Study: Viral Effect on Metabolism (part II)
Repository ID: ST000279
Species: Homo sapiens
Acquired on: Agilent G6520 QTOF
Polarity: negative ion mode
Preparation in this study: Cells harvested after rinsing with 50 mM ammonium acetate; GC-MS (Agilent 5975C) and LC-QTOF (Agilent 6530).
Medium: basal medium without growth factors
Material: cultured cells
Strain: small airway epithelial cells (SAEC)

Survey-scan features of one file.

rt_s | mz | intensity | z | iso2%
104 | 428.266 | 1.6e3 | - | -
104 | 622.353 | 1.6e3 | - | -
104 | 809.452 | 1.5e3 | - | -
104 | 468.257 | 1.5e3 | - | -
104 | 711.428 | 1.4e3 | - | -
104 | 588.334 | 1.4e3 | - | -
104 | 781.574 | 1.4e3 | - | -
104 | 409.204 | 1.4e3 | - | -
104 | 929.549 | 1.2e3 | 1 | -
105 | 263.101 | 2.9e3 | - | -
105 | 192.070 | 2.5e3 | - | -
105 | 377.190 | 2.4e3 | - | -
105 | 625.395 | 2.3e3 | - | -
105 | 492.293 | 1.9e3 | - | -
105 | 618.348 | 1.9e3 | - | -
105 | 624.388 | 1.9e3 | - | -
105 | 289.074 | 1.8e3 | - | -
105 | 491.285 | 1.8e3 | - | -
105 | 752.534 | 1.7e3 | - | -
105 | 415.264 | 1.7e3 | - | -
105 | 545.300 | 1.6e3 | - | -
105 | 519.290 | 1.6e3 | - | -
105 | 606.353 | 1.6e3 | - | -
105 | 589.362 | 1.6e3 | - | -
105 | 383.121 | 1.6e3 | - | -
105 | 496.273 | 1.4e3 | - | -
105 | 651.382 | 1.4e3 | - | -
105 | 652.375 | 1.2e3 | - | -
106 | 220.066 | 3.6e3 | - | -
106 | 391.241 | 3.5e3 | - | -
106 | 275.105 | 3.5e3 | - | -
106 | 318.148 | 3.0e3 | 1 | -
106 | 661.373 | 2.9e3 | 1 | -
106 | 446.265 | 2.7e3 | - | -
106 | 637.353 | 2.5e3 | - | -
106 | 516.290 | 2.3e3 | - | -
106 | 457.285 | 2.1e3 | - | -
106 | 420.244 | 2.0e3 | - | -
106 | 649.358 | 1.9e3 | - | -
106 | 783.447 | 1.8e3 | - | -
106 | 603.345 | 1.8e3 | - | -
106 | 352.097 | 1.7e3 | - | -
106 | 306.149 | 1.7e3 | - | -
106 | 369.105 | 1.7e3 | - | -
106 | 228.173 | 1.7e3 | - | -
106 | 541.296 | 1.7e3 | - | -
106 | 130.995 | 1.6e3 | - | -
106 | 593.343 | 1.5e3 | - | -
106 | 750.547 | 1.4e3 | - | -
106 | 392.234 | 1.4e3 | - | -
106 | 478.278 | 1.4e3 | - | -
106 | 521.296 | 1.4e3 | - | -
106 | 235.114 | 1.3e3 | - | -
106 | 559.305 | 1.3e3 | - | -
106 | 679.375 | 1.3e3 | - | -
106 | 777.435 | 1.2e3 | - | -
106 | 332.163 | 1.2e3 | - | -
106 | 520.303 | 1.2e3 | - | -
106 | 443.262 | 1.1e3 | - | -
107 | 463.288 | 3.6e3 | 1 | -
107 | 592.332 | 3.0e3 | 1 | -
107 | 334.145 | 3.0e3 | - | -
107 | 474.272 | 2.8e3 | - | -
107 | 617.357 | 2.7e3 | - | -
107 | 462.278 | 2.7e3 | - | -
107 | 257.047 | 2.6e3 | - | -
107 | 325.024 | 2.5e3 | - | -
107 | 583.351 | 2.4e3 | - | -
107 | 388.135 | 2.4e3 | - | -
107 | 339.033 | 2.3e3 | - | -
107 | 486.259 | 2.3e3 | - | -
107 | 610.352 | 2.2e3 | 1 | -
107 | 531.291 | 2.2e3 | - | -
107 | 621.355 | 2.1e3 | - | -
107 | 430.248 | 2.0e3 | - | -
107 | 650.413 | 1.9e3 | - | -
107 | 556.324 | 1.9e3 | - | -
107 | 647.368 | 1.9e3 | - | -
107 | 477.303 | 1.8e3 | - | -
107 | 406.248 | 1.8e3 | - | -
107 | 619.346 | 1.7e3 | - | -
107 | 566.314 | 1.6e3 | - | -
107 | 458.268 | 1.6e3 | - | -
107 | 173.958 | 1.6e3 | - | -
107 | 527.283 | 1.6e3 | - | -
107 | 544.306 | 1.6e3 | - | -
107 | 237.094 | 1.5e3 | - | -
107 | 600.376 | 1.5e3 | - | -
107 | 528.271 | 1.5e3 | - | -
107 | 455.119 | 1.4e3 | - | -
107 | 584.337 | 1.4e3 | - | -
107 | 235.110 | 1.3e3 | - | -
107 | 706.399 | 1.3e3 | - | -
107 | 421.234 | 1.2e3 | - | -
107 | 405.226 | 1.2e3 | - | -
107 | 555.314 | 1.2e3 | - | -
107 | 373.224 | 1.2e3 | - | -
107 | 576.300 | 1.1e3 | - | -
108 | 291.102 | 3.7e3 | - | -
108 | 304.170 | 3.4e3 | - | -
